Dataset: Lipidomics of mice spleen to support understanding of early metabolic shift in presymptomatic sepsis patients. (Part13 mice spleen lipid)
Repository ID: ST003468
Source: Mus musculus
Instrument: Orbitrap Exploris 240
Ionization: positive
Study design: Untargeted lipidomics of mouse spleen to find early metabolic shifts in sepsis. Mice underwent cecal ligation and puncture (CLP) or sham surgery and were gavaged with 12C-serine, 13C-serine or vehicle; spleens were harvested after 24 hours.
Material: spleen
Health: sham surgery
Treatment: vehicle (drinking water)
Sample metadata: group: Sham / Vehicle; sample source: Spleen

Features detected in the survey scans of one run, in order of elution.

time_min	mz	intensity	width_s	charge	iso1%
14.92	694.635	4.6e5	4	1	54
14.92	1158.363	4.2e5	3	1	94
14.92	891.705	4.0e5	13	-	-
14.92	918.299	3.8e5	3	1	78
14.93	964.338	2.5e6	3	1	89
14.93	887.755	4.1e5	11	-	-
14.94	942.812	7.5e5	13	1	65
14.94	970.838	4.0e5	9	1	41
14.96	744.654	3.0e6	4	1	52
14.96	758.670	2.9e6	7	1	48
14.96	1364.279	2.2e6	4	1	130
14.96	738.550	1.3e6	21	1	37
14.96	732.617	1.2e6	6	1	52
14.96	800.717	7.7e5	5	1	43
14.96	786.701	5.3e5	4	1	52
14.96	753.546	4.1e5	6	1	53
14.96	1336.247	3.8e5	3	1	113
14.97	1146.326	1.4e6	5	1	108
14.97	684.614	9.4e5	13	-	-
14.97	740.676	4.7e5	8	1	44
14.97	689.570	4.3e5	13	-	-
14.98	1340.300	5.5e5	7	-	-
14.98	1204.393	3.8e5	4	1	56
14.98	1338.303	3.5e5	6	-	-
14.98	1342.295	3.4e5	3	-	-
14.99	710.630	1.7e6	9	1	50
14.99	813.658	1.6e6	4	-	-
14.99	833.583	8.5e5	4	1	58
14.99	886.752	6.4e5	11	-	-
14.99	731.561	3.5e5	3	1	41
15.00	1398.266	2.2e6	15	1	131
15.00	1444.402	1.7e6	5	-	-
15.00	1456.329	1.2e6	17	-	-
15.00	715.585	7.2e5	7	1	48
15.00	766.692	6.5e5	8	1	45
15.00	1275.430	5.8e5	4	1	115
15.00	1274.429	4.4e5	4	-	-
15.00	752.678	4.1e5	4	1	54
15.01	736.645	1.1e6	7	1	49
15.01	968.828	1.0e6	8	1	72
15.01	912.767	9.6e5	9	1	67
15.01	917.719	7.2e5	9	1	63
15.01	1447.401	6.2e5	4	-	-
15.02	880.760	5.8e5	7	1	61
15.02	741.600	4.4e5	7	1	54
15.02	792.708	3.9e5	5	1	59
15.04	911.732	1.1e6	6	1	47
15.04	1457.329	8.7e5	16	1	62
15.04	927.705	5.2e5	6	1	67
15.04	962.837	5.1e5	7	1	53
15.04	762.661	5.0e5	7	1	52
15.04	685.617	4.5e5	13	-	-
15.04	885.716	3.9e5	7	-	-
15.06	906.775	2.1e6	7	1	63
15.06	1041.282	9.9e5	3	1	102
15.06	1040.283	9.2e5	4	-	-
15.06	1454.329	6.9e5	17	1	136
15.06	954.264	5.6e5	5	2	108
15.06	953.716	4.2e5	10	-	-
15.07	932.790	1.9e6	7	1	58
15.07	652.661	3.6e5	4	1	38
15.08	937.745	9.9e5	10	1	65
15.08	1378.447	9.4e5	3	1	121
15.08	1364.437	9.1e5	3	1	117
15.08	804.738	6.1e5	3	2	96
15.08	1297.349	5.6e5	12	1	108
15.08	1337.202	4.5e5	3	1	106
15.08	1377.443	3.3e5	5	-	-
15.09	854.703	3.8e6	5	1	68
15.09	795.629	3.0e6	4	1	66
15.09	1339.307	1.1e6	16	1	96
15.09	203.086	3.7e5	5	-	-
15.09	838.671	3.6e5	3	1	77
15.10	840.687	3.9e6	5	1	66
15.10	833.584	3.9e6	5	1	58
15.10	788.677	7.8e5	7	1	53
15.10	960.821	5.7e5	9	1	41
15.10	920.312	4.4e5	4	1	89
15.10	864.766	3.8e5	9	1	60
15.12	1352.345	9.2e5	3	1	123
15.12	1409.416	4.5e5	3	-	-
15.13	988.854	3.5e5	12	1	71
15.14	1248.250	1.4e6	7	1	124
15.14	895.736	9.6e5	9	1	58
15.16	890.780	1.3e6	10	1	58
15.16	922.755	8.3e5	9	-	-
15.17	1491.008	1.3e6	5	1	82
15.18	1054.297	4.1e6	4	1	100
15.18	1111.361	6.6e5	4	1	91
15.18	1110.360	5.2e5	4	-	-
15.19	1440.991	2.0e6	5	1	91
15.19	921.751	1.3e6	10	-	-
15.19	1490.318	4.7e5	35	1	90
15.19	1445.944	4.3e5	5	1	81
15.20	990.775	6.7e5	4	2	120
15.21	916.797	1.9e6	9	1	64
15.21	944.827	1.6e6	5	1	63
15.21	1038.357	1.5e6	4	1	94
15.21	888.766	7.9e5	11	1	73
15.21	590.624	3.6e5	4	-	-
